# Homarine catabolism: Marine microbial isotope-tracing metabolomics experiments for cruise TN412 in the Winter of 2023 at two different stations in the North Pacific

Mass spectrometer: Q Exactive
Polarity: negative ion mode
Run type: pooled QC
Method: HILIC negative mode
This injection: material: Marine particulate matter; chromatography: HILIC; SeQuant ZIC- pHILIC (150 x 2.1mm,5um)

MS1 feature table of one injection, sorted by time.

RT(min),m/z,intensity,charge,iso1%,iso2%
0.28,185.976,2.0e5,-,-,-
0.28,845.724,1.2e5,-,-,-
0.28,117.091,1.0e5,-,-,-
0.30,527.330,2.4e5,-,-,-
0.30,655.791,1.3e5,-,-,-
0.31,684.108,2.6e5,-,-,-
0.31,124.001,2.2e5,-,-,-
0.34,146.979,8.1e4,-,-,-
0.36,256.236,1.2e5,-,-,-
0.36,113.035,1.1e5,-,-,-
0.36,84.027,8.5e4,-,-,-
0.38,202.952,3.7e5,-,-,-
0.38,817.397,1.7e5,-,-,-
0.38,792.743,1.2e5,-,-,-
0.38,614.301,1.1e5,-,-,-
0.39,249.970,1.2e5,-,-,-
0.39,167.960,1.2e5,-,-,-
0.39,454.853,1.1e5,-,-,-
0.39,123.017,8.1e4,-,-,-
0.41,95.024,3.8e5,-,-,-
0.41,315.902,1.4e5,-,-,-
0.42,158.046,1.4e5,-,-,-
0.42,719.430,1.3e5,-,-,-
0.42,61.027,9.8e4,-,-,-
0.42,133.059,9.3e4,-,-,-
0.42,402.372,7.1e4,-,-,-
0.44,63.999,7.4e4,-,-,-
0.46,200.094,1.1e5,-,-,-
0.46,284.268,1.0e5,-,-,-
0.46,225.089,9.7e4,-,-,-
0.50,61.003,1.4e5,-,-,-
0.50,768.082,8.6e4,-,-,-
0.52,161.046,1.2e5,-,-,-
0.52,156.056,1.1e5,-,-,-
0.52,183.067,7.0e4,-,-,-
0.53,72.008,9.9e4,-,-,-
0.53,114.935,8.6e4,-,-,-
0.56,684.109,1.3e5,-,-,-
0.56,792.743,1.1e5,-,-,-
0.56,235.121,8.7e4,-,-,-
0.56,158.072,8.0e4,-,-,-
0.56,141.000,7.7e4,-,-,-
0.56,719.430,6.8e4,-,-,-
0.58,61.001,5.0e5,-,-,-
0.58,527.331,1.2e5,-,-,-
0.58,96.008,9.3e4,-,-,-
0.58,866.717,8.4e4,-,-,-
0.58,82.974,5.2e4,-,-,-
0.59,201.078,7.9e4,-,-,-
0.63,84.019,1.0e5,-,-,-
0.63,166.061,7.0e4,-,-,-
0.64,61.003,1.4e5,-,-,-
0.64,738.114,9.2e4,-,-,-
0.64,188.093,6.1e4,-,-,-
0.66,124.051,3.4e5,-,-,-
0.66,160.062,1.6e5,-,-,-
0.66,104.024,1.5e5,-,-,-
0.66,213.074,1.4e5,-,-,-
0.66,210.078,9.1e4,-,-,-
0.66,171.960,8.9e4,-,-,-
0.66,80.916,8.5e4,-,-,-
0.66,204.089,8.4e4,-,-,-
0.66,226.054,7.5e4,-,-,-
0.66,112.050,5.4e4,-,-,-
0.67,65.997,4.2e5,-,-,-
0.67,76.987,3.3e5,-,-,-
0.67,99.019,2.1e5,-,-,-
0.67,210.059,1.0e5,-,-,-
0.67,115.050,8.9e4,-,-,-
0.67,769.771,8.3e4,-,-,-
0.67,117.020,7.4e4,-,-,-
0.69,117.928,9.5e4,-,-,-
0.69,138.019,7.3e4,-,-,-
0.70,663.807,1.4e5,-,-,-
0.72,860.048,1.4e5,-,-,-
0.72,84.008,1.1e5,-,-,-
0.72,167.960,8.2e4,-,-,-
0.72,121.029,8.0e4,-,-,-
0.72,652.818,8.0e4,-,-,-
0.72,610.824,7.6e4,-,-,-
0.73,201.078,8.5e4,-,-,-
0.76,61.027,9.2e4,-,-,-
0.78,61.998,1.2e5,-,-,-
0.78,495.841,1.1e5,-,-,-
0.78,833.745,7.3e4,-,-,-
0.78,95.979,5.3e4,-,-,-
0.79,88.039,3.0e5,-,-,-
0.79,150.030,6.3e4,-,-,-
0.79,454.853,5.9e4,-,-,-
0.81,172.062,2.8e5,-,-,-
0.81,213.089,1.2e5,-,-,-
0.81,158.072,1.1e5,-,-,-
0.81,147.030,7.7e4,-,-,-
0.81,109.051,7.1e4,-,-,-
0.81,199.073,5.9e4,-,-,-
0.86,124.051,5.0e5,-,-,-
0.86,159.067,4.7e5,-,-,-
0.86,122.035,4.4e5,-,-,-
0.86,95.024,4.2e5,-,-,-
0.86,190.073,1.7e5,-,-,-
0.86,84.044,1.6e5,-,-,-
0.86,98.035,1.5e5,-,-,-
0.86,108.039,1.3e5,-,-,-
0.86,123.067,1.2e5,-,-,-
0.86,225.089,1.2e5,-,-,-
0.86,94.040,1.2e5,-,-,-
0.86,84.027,1.0e5,-,-,-
0.86,204.089,9.8e4,-,-,-
0.86,154.087,8.8e4,-,-,-
0.86,85.040,5.9e4,-,-,-
0.86,89.023,5.7e4,-,-,-
0.86,112.039,5.1e4,-,-,-
0.86,93.045,4.9e4,-,-,-
0.87,61.017,4.4e5,-,-,-
0.87,61.036,1.3e5,-,-,-
0.87,171.960,6.0e4,-,-,-
0.89,661.450,7.5e4,-,-,-
0.92,813.735,9.3e4,-,-,-
0.92,537.833,8.1e4,-,-,-
0.96,125.035,1.7e5,-,-,-
0.96,115.029,8.9e4,-,-,-
0.96,826.731,7.6e4,-,-,-
0.96,243.100,6.2e4,-,-,-
0.96,110.024,5.4e4,-,-,-
0.99,138.066,3.5e5,-,-,-
0.99,93.008,2.2e5,-,-,-
0.99,79.029,1.2e5,-,-,-
0.99,146.035,1.2e5,-,-,-
0.99,84.019,1.1e5,-,-,-
0.99,117.045,9.7e4,-,-,-
0.99,152.046,8.7e4,-,-,-
0.99,140.046,8.5e4,-,-,-
0.99,115.050,7.2e4,-,-,-
0.99,150.030,7.2e4,-,-,-
0.99,143.035,6.8e4,-,-,-
0.99,94.004,6.7e4,-,-,-
0.99,145.978,6.2e4,-,-,-
0.99,218.105,4.8e4,-,-,-
1.01,134.035,5.7e5,-,-,-
1.01,148.051,5.4e5,-,-,-
1.01,147.067,5.2e5,-,-,-
1.01,171.067,5.1e5,1,9,-
1.01,150.066,5.0e5,-,-,-
1.01,111.055,4.8e5,-,-,-
1.01,122.035,4.8e5,-,-,-
1.01,159.067,4.7e5,-,-,-
1.01,124.051,4.4e5,-,-,-
1.01,95.024,3.9e5,-,-,-
1.01,90.009,3.9e5,-,-,-
1.01,76.987,3.7e5,-,-,-
1.01,96.056,3.7e5,-,-,-
1.01,186.078,3.6e5,-,-,-
1.01,162.067,3.2e5,-,-,-
1.01,144.056,2.8e5,-,-,-
1.01,134.071,2.7e5,-,-,-
1.01,146.071,2.7e5,-,-,-
1.01,177.078,2.7e5,-,-,-
1.01,116.024,2.6e5,-,-,-
1.01,175.062,2.6e5,-,-,-
1.01,173.083,2.4e5,-,-,-
1.01,108.056,2.4e5,-,-,-
1.01,149.046,2.3e5,-,-,-
1.01,135.067,2.1e5,-,-,-
1.01,108.019,1.9e5,-,-,-
1.01,161.083,1.9e5,-,-,-
1.01,187.062,1.8e5,-,-,-
1.01,135.055,1.8e5,-,-,-
1.01,162.078,1.7e5,-,-,-
1.01,202.073,1.7e5,-,-,-
1.01,173.046,1.6e5,-,-,-
1.01,165.078,1.6e5,-,-,-
1.01,133.040,1.6e5,-,-,-
1.01,137.035,1.6e5,-,-,-
1.01,213.089,1.6e5,-,-,-
1.01,111.019,1.5e5,-,-,-
1.01,185.083,1.5e5,-,-,-
1.01,216.089,1.3e5,-,-,-
1.01,119.024,1.3e5,-,-,-
1.01,158.046,1.3e5,-,-,-
1.01,135.030,1.2e5,-,-,-
1.01,228.089,1.2e5,-,-,-
1.01,184.062,1.2e5,-,-,-
1.01,164.082,1.2e5,-,-,-
1.01,164.046,1.1e5,-,-,-
1.01,196.062,1.1e5,-,-,-
1.01,161.046,1.0e5,-,-,-
1.01,203.093,1.0e5,-,-,-
1.01,204.089,9.6e4,-,-,-
1.01,188.057,9.4e4,-,-,-
1.01,191.093,9.3e4,-,-,-
1.01,201.078,9.1e4,-,-,-
1.01,174.067,8.9e4,-,-,-
1.01,166.061,7.9e4,-,-,-
1.01,142.040,7.4e4,-,-,-
1.01,200.057,7.1e4,-,-,-
1.01,155.035,5.8e4,-,-,-
1.01,239.140,5.2e4,-,-,-
1.03,454.352,8.8e4,-,-,-
1.07,61.017,2.8e5,-,-,-
1.07,159.031,6.3e4,-,-,-
